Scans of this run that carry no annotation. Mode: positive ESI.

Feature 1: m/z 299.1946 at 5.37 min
strong (>30%): 253.196 254.199
medium (5-30%): 131.086 155.087 189.087 197.127 211.147 239.141 245.221 255.213 272.093 280.239 281.153 297.170

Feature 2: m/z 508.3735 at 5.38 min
strong (>30%): 314.265 358.295 402.328 490.374
medium (5-30%): 117.095 270.243 273.215 285.188 359.290 422.722 428.330 446.349 491.384 497.779

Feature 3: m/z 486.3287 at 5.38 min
strong (>30%): 126.101 151.110 161.115 169.109 174.080 219.097 226.256 289.193 317.697 318.243 407.186 449.249 469.314 483.294

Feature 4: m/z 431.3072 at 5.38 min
strong (>30%): 413.310 414.317 431.307
medium (5-30%): 109.099 119.082 133.091 173.126 179.105 213.163 215.190 217.158 368.283 377.287 395.293

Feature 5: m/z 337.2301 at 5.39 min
strong (>30%): 255.210 273.224 291.230 301.217 319.225
medium (5-30%): 109.100 193.124 199.147 245.226 257.231 274.227 302.216 320.229 335.223

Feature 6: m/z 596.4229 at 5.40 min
strong (>30%): 402.317 446.345
medium (5-30%): 89.061 233.072 358.293 359.298 391.211 403.306 403.338 414.265 490.370 552.403 594.047 594.362

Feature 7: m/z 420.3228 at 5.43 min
strong (>30%): 226.216
medium (5-30%): 227.221
weak (<5%): 167.072 221.200 228.223 238.165 261.159 344.735 355.227 359.221 369.181 376.297 384.268 402.292

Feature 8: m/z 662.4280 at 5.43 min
strong (>30%): 107.086 193.050 207.123 235.160 321.231 324.256 359.227 484.264 528.866 547.314 600.668 625.307 648.945 660.491

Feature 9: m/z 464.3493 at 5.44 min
strong (>30%): 226.217
medium (5-30%): 227.217 277.176 301.216 421.333 445.327
weak (<5%): 99.079 191.175 299.116 300.306 301.255 409.264 417.305 441.116

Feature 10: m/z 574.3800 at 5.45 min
strong (>30%): 89.061 127.072 133.086 165.101 177.111 184.041 206.058 302.712 303.116 304.682 339.810 374.292 375.215 425.269

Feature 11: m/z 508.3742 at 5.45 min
strong (>30%): 226.216
medium (5-30%): 89.059 103.073 147.101 227.221 249.111 250.158 327.193 429.268 459.313 464.356 492.351 505.815 506.382

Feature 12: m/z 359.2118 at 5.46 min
strong (>30%): 255.209 341.211
medium (5-30%): 154.081 159.081 159.115 173.133 215.180 256.209 274.209 308.201 331.128 342.214 343.271 357.199

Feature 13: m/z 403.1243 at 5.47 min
strong (>30%): 113.962 211.928 229.935 259.135 357.099 380.120
medium (5-30%): 103.086 114.966 141.131 169.031 257.125 282.159 300.164 398.133

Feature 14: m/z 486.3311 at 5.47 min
strong (>30%): 133.093 141.073 177.164 187.143 206.123 221.135 249.165 352.311 411.328 412.329 421.302 441.334 457.335 467.364

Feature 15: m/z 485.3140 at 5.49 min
strong (>30%): 187.146 393.312 411.326 439.324 457.332
medium (5-30%): 188.156 189.160 201.164 235.168 237.184 394.319 412.330 421.304 458.337

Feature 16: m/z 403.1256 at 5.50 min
strong (>30%): 113.963 131.085 193.918 211.931 296.679 360.228 362.110 375.114 380.118 381.126
medium (5-30%): 133.083 142.997 241.122 341.209

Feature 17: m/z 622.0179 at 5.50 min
strong (>30%): 83.086 147.102 206.137 225.929 274.928 309.953 393.961 413.977 559.296 566.347 599.696 619.367 620.349 620.399

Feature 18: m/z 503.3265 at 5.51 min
strong (>30%): 411.323 412.333 457.332
medium (5-30%): 187.151 191.177 201.160 205.158 219.173 249.177 393.313 394.317 397.313 439.324 458.335

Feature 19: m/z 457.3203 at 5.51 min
strong (>30%): 133.087 160.923 188.152 189.162 235.169 395.303 411.323 441.298
medium (5-30%): 107.084 183.110 201.160 217.109 439.297 440.329

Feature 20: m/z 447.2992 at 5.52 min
strong (>30%): 175.116 195.143 223.171 224.120 249.156 393.282 399.130 411.285 429.300 430.302
medium (5-30%): 216.145 351.740 400.152 434.194

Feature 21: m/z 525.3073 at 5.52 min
strong (>30%): 89.057 145.123 191.118 195.128 197.118 228.114 228.136 257.126 261.175 372.213 401.315 477.832 481.288 522.589

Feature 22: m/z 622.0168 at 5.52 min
strong (>30%): 113.061 133.087 160.049 187.112 201.123 203.075 228.119 245.159 252.160 269.936 311.117 416.966 539.994 620.376

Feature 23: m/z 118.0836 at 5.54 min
strong (>30%): 118.086
medium (5-30%): 96.997
weak (<5%): 98.704 105.287

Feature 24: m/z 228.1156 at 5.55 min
strong (>30%): 90.972 97.105 100.119 145.104 149.135 215.136

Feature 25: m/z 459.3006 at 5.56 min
strong (>30%): 395.293 441.300
medium (5-30%): 89.060 187.150 189.162 247.169 377.292 396.297 397.305 417.132 423.293 442.301 443.296 457.369

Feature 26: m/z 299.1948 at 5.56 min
strong (>30%): 211.147 253.195
medium (5-30%): 117.073 133.100 143.086 155.083 159.117 169.103 174.138 185.131 197.133 254.199 281.192
weak (<5%): 240.151

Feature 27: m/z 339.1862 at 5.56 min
strong (>30%): 321.182
medium (5-30%): 150.088 302.221 303.245 321.147 322.186 323.186
weak (<5%): 115.039 275.116 278.069 299.161 299.234 305.213 337.147

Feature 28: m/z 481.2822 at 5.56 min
strong (>30%): 89.056 133.083 161.092 236.162 297.184 324.297 329.082 351.125 379.209 399.128 407.110 455.185 467.347 478.794

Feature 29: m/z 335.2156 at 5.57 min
strong (>30%): 177.125 179.113 193.127 226.040 237.112 248.168 253.192 273.183 289.221 312.118 317.208 317.230 319.223 319.283

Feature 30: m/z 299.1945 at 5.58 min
strong (>30%): 253.194
medium (5-30%): 155.085 159.117 171.117 173.130 197.134 211.146 254.198 281.189
weak (<5%): 117.068 159.069 183.117 212.149 223.146

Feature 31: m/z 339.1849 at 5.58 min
strong (>30%): 321.182
medium (5-30%): 121.097 196.131 201.129 215.054 215.119 255.208 270.871 298.030 299.161 304.245 322.190 337.197 337.229

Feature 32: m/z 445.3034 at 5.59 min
strong (>30%): 271.144 362.122 442.312 443.327
medium (5-30%): 211.145 217.149 221.004 283.204 312.746 339.406 406.151 411.334 421.192 430.193

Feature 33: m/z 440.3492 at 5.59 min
strong (>30%): 191.135 191.175 262.171 423.330 424.339
medium (5-30%): 243.988 290.178 296.241 304.150 322.120 344.154 350.188 371.227 438.183

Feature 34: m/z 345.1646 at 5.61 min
strong (>30%): 327.159
medium (5-30%): 87.064 180.092 211.109 237.229 253.164 256.234 257.164 287.042 299.172 305.249 328.167 343.186 343.222

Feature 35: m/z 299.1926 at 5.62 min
strong (>30%): 185.130 255.215 297.683
medium (5-30%): 91.051 99.079 147.111 157.101 214.159 239.178 245.172 246.166 253.200 281.179 281.253

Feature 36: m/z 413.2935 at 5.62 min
strong (>30%): 89.058 119.083 131.101 162.136 215.142 237.148 247.076 265.980 305.061 334.169 338.685 392.180 395.320 411.364

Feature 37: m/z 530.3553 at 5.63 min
strong (>30%): 87.083 103.078 113.061 133.086 145.129 154.044 177.113 228.119 322.134 327.170 510.302 527.798 528.288 528.413

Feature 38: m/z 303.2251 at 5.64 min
strong (>30%): 137.136 193.126 205.128 255.213 257.234 301.215
medium (5-30%): 93.070 123.114 175.103 239.181 248.182 259.226 285.214 301.164

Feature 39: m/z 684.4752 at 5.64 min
strong (>30%): 402.320 403.319 446.358 490.381 491.376
medium (5-30%): 232.121 306.134 329.670 403.257 421.187 433.699 447.351 535.403 640.453

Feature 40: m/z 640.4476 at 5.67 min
strong (>30%): 124.085 133.084 168.102 314.273 359.187 402.318 414.765 490.383 592.867 635.392 637.401
medium (5-30%): 283.145 291.116 353.219

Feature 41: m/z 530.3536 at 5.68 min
strong (>30%): 87.082 129.086 161.118 217.107 228.119 274.244 314.265 326.158 375.210 454.413 470.161 511.388 528.327 528.411

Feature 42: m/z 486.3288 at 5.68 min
strong (>30%): 187.109 254.244 293.180 332.222 359.095 377.094 399.291 440.316 446.282 467.300 483.424 484.272 484.326 484.377

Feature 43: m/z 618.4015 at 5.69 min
strong (>30%): 161.121 177.115 188.121 209.074 280.183 298.150 303.218 315.198 337.172 389.170 527.798 540.003 616.398 616.461

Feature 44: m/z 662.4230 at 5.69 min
strong (>30%): 197.086 315.188 341.209 342.207 359.218 363.165 382.230 495.294 660.482
medium (5-30%): 99.080 193.046 337.177 429.787 486.368

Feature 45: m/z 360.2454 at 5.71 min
strong (>30%): 151.094 187.111 255.245 256.226 317.200 318.298 344.278 353.222 358.225
medium (5-30%): 233.067 243.211 323.128 326.240 338.195

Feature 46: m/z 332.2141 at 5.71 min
strong (>30%): 187.111 315.197
medium (5-30%): 227.144 316.198
weak (<5%): 149.097 171.083 188.113 189.088 199.110 213.125 258.876 269.186 285.184 287.197

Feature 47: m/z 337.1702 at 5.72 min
strong (>30%): 181.121 187.143 192.996 212.040 242.164 271.211 290.218 301.216 313.212 335.218 335.262
medium (5-30%): 107.083 154.127 335.178

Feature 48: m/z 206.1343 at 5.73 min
strong (>30%): 76.075 113.088 149.048 159.197 163.938 170.119 188.129

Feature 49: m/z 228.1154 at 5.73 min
strong (>30%): 97.099 131.968 139.965 144.925 177.102 189.128 199.110 206.111 209.167
medium (5-30%): 120.090 188.099

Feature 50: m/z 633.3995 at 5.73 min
strong (>30%): 317.212 319.225 631.346 633.407
medium (5-30%): 179.120 181.076 200.128 240.239 277.164 301.140 321.212 545.369 617.478 630.429

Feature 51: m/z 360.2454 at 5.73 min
strong (>30%): 139.108 161.066 163.075 221.046 221.129 278.061 315.153 315.198 315.236 317.169 318.322 321.130 323.128 340.282

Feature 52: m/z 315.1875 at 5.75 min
strong (>30%): 187.112 299.199
medium (5-30%): 179.089 188.115 199.114 225.051 227.132 243.207 249.157 253.185 257.148 267.173 295.244 313.183

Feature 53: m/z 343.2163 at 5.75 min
strong (>30%): 325.213 341.205
medium (5-30%): 95.080 125.099 132.087 143.083 187.111 275.222 281.254 296.179 325.279 326.193 327.251 340.213

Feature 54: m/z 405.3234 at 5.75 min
strong (>30%): 255.241 362.326
medium (5-30%): 133.085 159.139 256.258 257.184 264.199 273.196 297.129 307.139 329.953 344.226 367.159 388.306

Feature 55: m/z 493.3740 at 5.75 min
strong (>30%): 212.239 255.243 450.380
medium (5-30%): 89.066 99.085 133.083 137.099 249.167 273.173 299.217 368.096 407.164 441.307 451.388

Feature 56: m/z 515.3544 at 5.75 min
strong (>30%): 99.043 133.086 147.106 199.973 216.188 298.162 308.212 328.153 341.006 359.133 450.257 463.287 472.355 513.334

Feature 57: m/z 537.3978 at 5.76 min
strong (>30%): 115.112 178.112 188.144 207.121 255.244 284.998 335.141 494.405 495.297 495.409 496.305 501.318 534.334 535.346

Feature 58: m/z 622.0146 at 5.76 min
strong (>30%): 159.099 164.959 177.112 228.121 319.216 367.249 410.114 415.971 471.476 475.993 488.312 540.006 619.424 620.397

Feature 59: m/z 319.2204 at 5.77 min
strong (>30%): 255.210 273.221 301.213
medium (5-30%): 109.101 123.116 147.118 175.150 231.209 256.215 257.224 271.205 274.226 302.227 317.213

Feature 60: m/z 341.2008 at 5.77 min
strong (>30%): 195.138 223.110 321.168 339.187 339.220
medium (5-30%): 323.311

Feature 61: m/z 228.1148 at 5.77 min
strong (>30%): 113.963 138.131 213.112 214.106
medium (5-30%): 121.097 125.126

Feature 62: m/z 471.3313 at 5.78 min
strong (>30%): 146.105 147.105 150.125 201.163 207.208 230.151 233.088 310.229 365.296 367.164 428.333 431.141 455.350 469.253

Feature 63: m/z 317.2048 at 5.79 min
strong (>30%): 253.195 271.205 273.217 299.200
medium (5-30%): 145.099 149.095 185.131 211.145 238.170 254.197 255.208 272.209 300.203 301.219

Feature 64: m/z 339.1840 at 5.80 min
strong (>30%): 172.944 238.047 259.891 260.149 276.232 295.201 297.039 305.210 322.832 337.096 337.183
medium (5-30%): 175.120 278.019 320.263

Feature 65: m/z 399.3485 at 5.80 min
strong (>30%): 296.295
medium (5-30%): 297.297
weak (<5%): 296.334 298.307 305.161 339.260 341.202 357.206 371.219 379.308 397.323

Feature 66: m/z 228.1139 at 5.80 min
strong (>30%): 113.960 131.978 149.130 153.126 186.960 191.151 211.133
medium (5-30%): 185.046

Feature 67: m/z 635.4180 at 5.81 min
strong (>30%): 159.098 175.106 311.194 316.230 317.216 319.247 329.157 341.200 557.034 562.012 564.287 574.790 610.327 621.431

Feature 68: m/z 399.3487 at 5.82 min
strong (>30%): 296.295
medium (5-30%): 103.078 297.298 297.340 340.197 341.221 357.145 379.326 397.322
weak (<5%): 239.237 381.233 383.197 385.142 397.350

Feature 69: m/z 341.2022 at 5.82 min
strong (>30%): 133.065 175.154 217.055 259.262 271.277 273.118 298.081 304.228 323.202 325.102 326.303 339.185
medium (5-30%): 301.785 339.127

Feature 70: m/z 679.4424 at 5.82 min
strong (>30%): 271.149 311.180 319.220 346.004 357.148 359.220 363.190 442.338 446.354 595.368 601.172 676.438 677.427 677.473

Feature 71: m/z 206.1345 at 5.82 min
strong (>30%): 206.138
medium (5-30%): 171.121 188.130
weak (<5%): 118.943

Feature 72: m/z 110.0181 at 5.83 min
strong (>30%): 87.005 88.006 90.009 99.015 110.020
medium (5-30%): 77.995 81.929 96.010
weak (<5%): 98.980

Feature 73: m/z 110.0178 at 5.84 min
strong (>30%): 82.996 87.006 89.003 90.006 96.007 99.950 102.031

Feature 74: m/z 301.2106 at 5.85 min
strong (>30%): 255.214 299.202 301.215
medium (5-30%): 119.087 127.109 135.113 139.110 173.129 227.198 230.071 257.229 281.127 282.184 285.190

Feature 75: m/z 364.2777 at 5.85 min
strong (>30%): 319.227
medium (5-30%): 171.116 191.142 199.144 200.151 215.174 231.141 273.217 274.224 301.210 320.230 321.145 344.202 364.277

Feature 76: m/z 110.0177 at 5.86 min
strong (>30%): 99.009 100.880 110.016

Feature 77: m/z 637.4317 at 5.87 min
strong (>30%): 319.228 635.434
medium (5-30%): 133.092 142.935 273.222 274.226 283.260 320.232 335.168 357.194 480.235 481.311 628.382 635.388

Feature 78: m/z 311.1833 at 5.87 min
strong (>30%): 85.101
medium (5-30%): 91.053 105.066 119.085 143.003 161.015 193.109 220.904 252.187 265.251 270.240 277.208 285.183 309.185

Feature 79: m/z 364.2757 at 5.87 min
strong (>30%): 135.105 224.037 319.228
medium (5-30%): 146.092 194.999 211.062 243.165 269.148 273.220 301.209 303.195 349.301 362.260 364.271

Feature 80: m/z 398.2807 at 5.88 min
strong (>30%): 398.284
medium (5-30%): 119.086 123.113 154.051 209.136 243.153 296.289 307.222 328.232 379.316 381.312
weak (<5%): 80.944 154.935 166.027

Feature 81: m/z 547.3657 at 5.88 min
strong (>30%): 228.123
medium (5-30%): 89.052 113.116 133.085 177.108 186.131 228.087 293.101 323.207 388.256 419.234 432.283 472.348 545.325

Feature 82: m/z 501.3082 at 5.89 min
strong (>30%): 187.149 189.165 207.138 221.159 349.282 409.308 413.298 437.308 455.336 456.327 483.306 498.330 498.397 499.400

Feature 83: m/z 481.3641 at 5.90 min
strong (>30%): 133.087 161.117 173.157 189.130 215.201 229.213 373.204 384.311 421.263 428.176 437.242 437.344 474.299 479.299

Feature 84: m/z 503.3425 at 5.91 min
strong (>30%): 177.109 201.122 203.179 235.181 287.993 335.211 391.305 421.239 429.334 479.247 481.267 501.311
medium (5-30%): 187.144 482.289

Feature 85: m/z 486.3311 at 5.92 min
strong (>30%): 133.083 188.099 221.132 228.118 233.115 344.230 373.176 406.257 409.279 425.206 428.328 449.149 465.160 469.290

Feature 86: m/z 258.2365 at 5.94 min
strong (>30%): 230.246 240.234
medium (5-30%): 177.161 181.097 187.112 188.125 197.193 227.145 228.140 230.020 231.986 241.224 242.107

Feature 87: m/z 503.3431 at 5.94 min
strong (>30%): 87.046 89.057 133.083 177.110 187.142 259.047 303.188 319.233 416.892 419.148 428.359 481.261 501.227 501.345

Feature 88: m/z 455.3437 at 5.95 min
strong (>30%): 253.071 373.149 432.184 437.346 438.354
medium (5-30%): 151.094 177.116 229.219 305.090 366.145 409.157 410.162 433.182 453.431

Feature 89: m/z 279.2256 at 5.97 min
strong (>30%): 81.068 95.085 137.132 151.112 163.150 191.143 223.169 243.214
medium (5-30%): 93.070 123.117 152.156 173.136 177.124 240.233

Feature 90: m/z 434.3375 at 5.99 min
strong (>30%): 240.232
medium (5-30%): 241.236 406.353
weak (<5%): 212.239 390.321

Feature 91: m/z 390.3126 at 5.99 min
strong (>30%): 240.231
medium (5-30%): 212.237 241.235 362.325

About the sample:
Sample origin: Homo sapiens
Instrument: maXis
Preparation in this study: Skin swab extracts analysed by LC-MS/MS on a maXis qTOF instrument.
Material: skin swab extract
Study: skin swabs
Tags: skin swabs, lesions
Accession: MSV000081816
